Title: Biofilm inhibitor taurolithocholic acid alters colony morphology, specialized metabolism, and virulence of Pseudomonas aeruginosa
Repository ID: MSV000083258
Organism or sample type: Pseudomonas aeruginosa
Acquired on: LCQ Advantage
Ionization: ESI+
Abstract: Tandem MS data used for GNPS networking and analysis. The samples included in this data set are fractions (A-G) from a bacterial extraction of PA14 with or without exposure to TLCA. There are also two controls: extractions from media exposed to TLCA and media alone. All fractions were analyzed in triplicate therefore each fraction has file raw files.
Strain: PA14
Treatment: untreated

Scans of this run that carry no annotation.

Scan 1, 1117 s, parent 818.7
main peaks (>10%): 771.1,738.2,632.2,635.1,671.0,404.0,672.2,719.4,703.3,689.1,727.1,460.0,691.0,651.1,644.0,773.3,366.8,749.5,427.9,639.0,800.5,636.3.

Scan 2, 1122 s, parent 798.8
main peaks (>10%): 799.1,606.9,593.7,756.7,408.6,569.1,770.6,653.1,482.9. other peaks (<10%): 723.3,762.9,518.9,651.9.

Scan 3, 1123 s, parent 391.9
main peaks (>10%): 278.6,148.9,260.4,166.6. other peaks (<10%): 279.6,112.6,180.6.

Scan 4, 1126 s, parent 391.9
main peaks (>10%): 278.6,148.9,166.6,260.5,259.8. other peaks (<10%): 279.6,180.6,112.6.

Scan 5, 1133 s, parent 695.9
main peaks (>10%): 673.7,658.6,630.7,643.1,465.8,696.2,491.2,410.9,665.9,583.3,408.9,525.0,622.1.

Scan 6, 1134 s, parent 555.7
main peaks (>10%): 481.7,550.8,408.7,556.1. other peaks (<10%): 426.3,482.9,537.2,406.7,554.2,538.2,468.8,545.1,440.7,369.4,440.0,423.3,441.8,304.2.

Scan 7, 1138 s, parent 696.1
main peaks (>10%): 696.3,664.5,654.6,688.3,411.8,647.9,288.6,511.2,643.4,356.6,635.8.

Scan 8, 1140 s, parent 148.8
main peaks (>10%): 116.5,148.8,134.4. other peaks (<10%): 115.6,129.8,102.5.

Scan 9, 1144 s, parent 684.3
main peaks (>10%): 428.7,358.4,683.9,354.7. other peaks (<10%): 357.7,415.5,425.4.

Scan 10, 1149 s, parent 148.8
main peaks (>10%): 116.5,148.7,134.3. other peaks (<10%): 129.9.

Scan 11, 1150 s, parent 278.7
main peaks (>10%): 148.8,204.5,166.5,279.0,188.6,256.6,259.7,231.5. other peaks (<10%): 201.9,206.4,264.4,263.5,245.4,237.8,195.6.

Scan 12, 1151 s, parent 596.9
main peaks (>10%): 597.0,361.5,579.2,354.6,470.9,540.9,186.5,249.6,506.7,581.0,591.9,480.8,498.0,547.2,448.3,242.5,510.7,453.4. other peaks (<10%): 287.1,484.9,488.4,586.9.

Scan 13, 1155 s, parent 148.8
main peaks (>10%): 116.5,134.3,148.8. other peaks (<10%): 117.3.

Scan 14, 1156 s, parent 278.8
main peaks (>10%): 204.6,166.7,148.9,279.0,166.0,250.7,264.2,242.9,232.8. other peaks (<10%): 268.3.

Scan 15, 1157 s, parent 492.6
main peaks (>10%): 380.6,412.5,411.3,379.7,417.6,267.1,398.1,396.9,450.2,475.9,305.3,366.2,387.3,296.8,299.4,456.2,268.6,345.7,464.7,248.3,433.0,448.9.

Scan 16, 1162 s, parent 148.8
main peaks (>10%): 116.5,134.5,148.6. other peaks (<10%): 115.4,146.9.

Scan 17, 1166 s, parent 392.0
main peaks (>10%): 278.6,148.9,260.3,166.6. other peaks (<10%): 180.6,279.6,112.6,259.1.

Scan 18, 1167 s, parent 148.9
main peaks (>10%): 116.5,148.8,134.4. other peaks (<10%): 72.7,102.5,115.3.

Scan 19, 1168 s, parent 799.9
main peaks (>10%): 800.0,798.4,604.1,749.4,709.5,562.3,370.4,682.6,781.0,583.5,665.2,787.3. other peaks (<10%): 539.1,672.6,781.6.

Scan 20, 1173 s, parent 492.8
main peaks (>10%): 493.1,410.6,379.7,398.2,411.6,286.6,386.9,440.6,417.5,418.6,452.5,371.6,357.1,435.6,267.7,408.1,380.6,192.4,412.6,266.6,396.3,397.5.

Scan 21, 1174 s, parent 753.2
main peaks (>10%): 737.9,492.4,443.8,390.6,664.0,731.0,412.9,461.2,732.9,596.3,753.6,735.2,720.2.

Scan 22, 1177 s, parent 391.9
main peaks (>10%): 278.6,148.8,260.3,166.7. other peaks (<10%): 112.4,180.3,166.0,149.8.

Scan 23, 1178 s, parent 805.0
main peaks (>10%): 414.1,413.0,805.2,608.8. other peaks (<10%): 706.0,427.6,462.2,609.7,775.2.

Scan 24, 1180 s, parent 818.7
main peaks (>10%): 803.5,653.0,720.6,678.3,728.5,800.8,775.0,651.4,600.0,628.1,771.7,686.0,631.5,706.8,676.6,688.1,435.2,719.2,754.3,598.7. other peaks (<10%): 306.2,659.0.

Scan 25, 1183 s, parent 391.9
main peaks (>10%): 278.6,148.9,166.6,260.4. other peaks (<10%): 259.6,112.1,112.7,167.7,180.6.

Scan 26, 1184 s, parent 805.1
main peaks (>10%): 413.0,413.9,758.7. other peaks (<10%): 798.4,750.1,720.2,756.1,726.4,710.7,781.0,768.1,588.9.

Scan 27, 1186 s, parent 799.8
main peaks (>10%): 800.1,475.6,468.4,637.5,678.8,259.9,600.9,748.8,408.9,604.1. other peaks (<10%): 551.2.

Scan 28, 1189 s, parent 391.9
main peaks (>10%): 278.6,148.8,260.3,166.6. other peaks (<10%): 279.7,112.4,149.9.

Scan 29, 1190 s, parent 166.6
main peaks (>10%): 148.8,134.5,166.7,119.7,138.8,120.9,133.1,92.8. other peaks (<10%): 147.6,89.5,152.6,124.7,151.9.

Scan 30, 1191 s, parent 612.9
main peaks (>10%): 613.0,356.8,532.5,373.9,361.2,595.3,357.7,300.9,432.0,523.5,594.0,386.6,579.7,462.6,404.1,299.6,388.4,584.9,598.0,416.9,315.6,473.2.

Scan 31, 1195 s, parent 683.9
main peaks (>10%): 428.7,358.5,354.8. other peaks (<10%): 372.5,428.0,460.2,444.8,340.8.

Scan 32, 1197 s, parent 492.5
main peaks (>10%): 379.6,417.8,411.4,267.6,380.9,268.6,397.8,425.7,382.9,393.2,286.3,412.2,186.6,353.8,448.0,395.2,410.4,396.7,409.8,240.2,468.6,366.5.

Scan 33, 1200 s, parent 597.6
main peaks (>10%): 541.0,361.4,417.4,485.0,579.0,305.7,468.0. other peaks (<10%): 483.8,354.3,298.5,410.6,249.8,362.0,466.6,593.4,307.1,418.3,310.5,499.4,493.0,353.0,400.4.

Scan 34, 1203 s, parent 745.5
main peaks (>10%): 685.7,692.0,699.3,713.2,599.3,681.8,583.2,505.4,680.9,726.8,633.1,708.0,600.7,613.8,635.3,657.4,682.5,299.2,350.8,669.3,558.0,671.4.

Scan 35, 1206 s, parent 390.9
main peaks (>10%): 148.8,278.7,166.7,260.4. other peaks (<10%): 277.9,162.8,259.6,112.6,165.9,180.5.

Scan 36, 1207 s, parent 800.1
main peaks (>10%): 787.1,605.4,738.0,800.0,771.6,788.1,373.6,652.8,720.3,768.8,352.1,752.5,789.9,762.0,764.2,401.9,730.2. other peaks (<10%): 610.8.

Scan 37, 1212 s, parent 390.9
main peaks (>10%): 148.8,278.6,166.6,260.4. other peaks (<10%): 180.6.

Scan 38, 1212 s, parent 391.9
main peaks (>10%): 278.6,148.9,260.3,166.6. other peaks (<10%): 112.6,279.6.

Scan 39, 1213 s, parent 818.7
main peaks (>10%): 819.1,809.5,803.0,429.4,768.7,606.0,795.6,547.5,623.1,706.8,772.7,713.2,739.6,672.7,688.8,427.1,728.0,786.3,234.0. other peaks (<10%): 669.3,626.5,740.9.

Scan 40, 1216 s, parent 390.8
main peaks (>10%): 148.9,278.6,166.6,260.3. other peaks (<10%): 180.2,112.6.

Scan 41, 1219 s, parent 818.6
main peaks (>10%): 545.3,818.6,803.3,804.3,470.0,771.9,595.8,725.2,744.7,426.9,491.5,662.4,810.7,774.1,509.6,508.6,306.8,684.2,768.7,635.0,428.6,621.3.

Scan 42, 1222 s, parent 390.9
main peaks (>10%): 148.9,278.6,166.6,260.4. other peaks (<10%): 112.6,162.9,180.6.

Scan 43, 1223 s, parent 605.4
main peaks (>10%): 549.2,493.1,605.0,594.8,425.5. other peaks (<10%): 369.6,426.1,409.8,418.1,441.5,306.3.

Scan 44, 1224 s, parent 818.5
main peaks (>10%): 759.4,818.4,622.7,730.8,751.0,617.2,316.5,521.2,800.0,315.5,775.1,710.2,432.2,703.3,718.3,771.9,757.0,743.1,797.3,425.4,770.3,749.4.

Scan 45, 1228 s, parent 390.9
main peaks (>10%): 148.9,278.6,166.6,260.3. other peaks (<10%): 112.5,180.7.

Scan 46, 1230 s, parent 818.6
main peaks (>10%): 818.3,686.9,622.9,714.7,773.1,763.2,809.2,755.8,585.9,780.0,458.6,799.7,782.1,444.8,711.9,770.3,424.8,688.2,771.9,316.7. other peaks (<10%): 732.4.

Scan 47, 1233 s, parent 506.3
main peaks (>10%): 496.9,478.2,333.3,506.3,348.6,426.6,221.8,278.3,482.8,277.3,431.4,336.8,503.4,352.9,335.7,394.7,365.9,262.4,290.7,313.6,382.4,390.6.

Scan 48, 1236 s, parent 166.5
main peaks (>10%): 148.9,119.8,152.4,134.8,151.7,120.8,132.5,138.3. other peaks (<10%): 130.7,153.5,133.1.

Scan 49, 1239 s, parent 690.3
main peaks (>10%): 690.0,517.8,433.2. other peaks (<10%): 674.0,626.4,238.9,623.1,546.7,658.6,329.9,610.5,668.6,537.6.

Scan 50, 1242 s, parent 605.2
main peaks (>10%): 549.1,493.0,605.0,425.5,594.9,313.7. other peaks (<10%): 369.6,385.5,417.9,558.9,587.6,484.0,410.3.

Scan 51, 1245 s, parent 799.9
main peaks (>10%): 800.3,743.3,498.7,760.8,652.3,620.3,619.3,771.4,552.0,715.9,705.0,684.9,579.8,753.5,502.5. other peaks (<10%): 604.5.

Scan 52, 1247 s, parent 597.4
main peaks (>10%): 541.0,361.6,417.3,597.0,578.9,484.9,418.0,354.5,305.7,541.6,527.0,555.8. other peaks (<10%): 483.8,466.3,467.0,500.0,364.9,498.4,250.2,298.3,594.0,477.5.

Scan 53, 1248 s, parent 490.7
main peaks (>10%): 378.7,266.6,409.9,490.9. other peaks (<10%): 298.0,377.8,299.1,394.3,396.0,444.8,373.5.

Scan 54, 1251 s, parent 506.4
main peaks (>10%): 506.1,393.3,433.6,460.7,394.0,391.9,470.9,410.3,426.3,428.7,418.4,340.0,379.6,449.7,390.7,196.9,382.5,479.4. other peaks (<10%): 415.2,368.3,478.1.

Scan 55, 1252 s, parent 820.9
main peaks (>10%): 820.8,803.5,796.1,734.0,785.3,797.7,635.4. other peaks (<10%): 536.2,689.2,758.0,461.4,385.2,806.1,774.0,474.9,611.7.

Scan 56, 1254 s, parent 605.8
main peaks (>10%): 549.3,493.6. other peaks (<10%): 492.9,438.4,425.5,595.0.

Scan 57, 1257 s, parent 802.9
main peaks (>10%): 802.6,803.3,753.7,621.9,648.0,498.5,786.3,475.3,784.7,774.4. other peaks (<10%): 681.3,726.7,655.3,781.8.

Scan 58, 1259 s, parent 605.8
main peaks (>10%): 549.3,493.5,492.8. other peaks (<10%): 595.0,605.8,425.9,418.2,369.6,437.2,595.9.

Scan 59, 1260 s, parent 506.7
main peaks (>10%): 506.4,394.6,380.7,376.6,473.5,468.9,320.7,470.1,481.6,280.4,284.2,310.8,419.1,425.7,461.0,277.1,263.0,465.2,394.0,361.5,382.2,379.4.

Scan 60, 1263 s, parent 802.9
main peaks (>10%): 672.0,739.2,730.0,803.0,801.3,518.7,756.4,689.3,800.0,554.9,778.2.

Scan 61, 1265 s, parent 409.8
main peaks (>10%): 369.4,313.7,362.4,368.8,353.9,306.4,305.7,320.6,385.5,395.0,342.3,387.2,372.5,340.3. other peaks (<10%): 257.9,364.9,363.1,328.5,193.1,379.9,361.4,329.4.

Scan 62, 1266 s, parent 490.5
main peaks (>10%): 378.7,266.6,298.2,410.3,420.8,433.3,346.7,416.2. other peaks (<10%): 408.8,440.3,283.7,340.4,490.9,284.4,278.9,394.9,377.6,264.7,407.8,396.1,442.3,347.4.

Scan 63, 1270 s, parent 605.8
main peaks (>10%): 549.4,493.5,426.0. other peaks (<10%): 595.8,595.1,370.9,440.9,350.7,418.2,366.4,550.0.
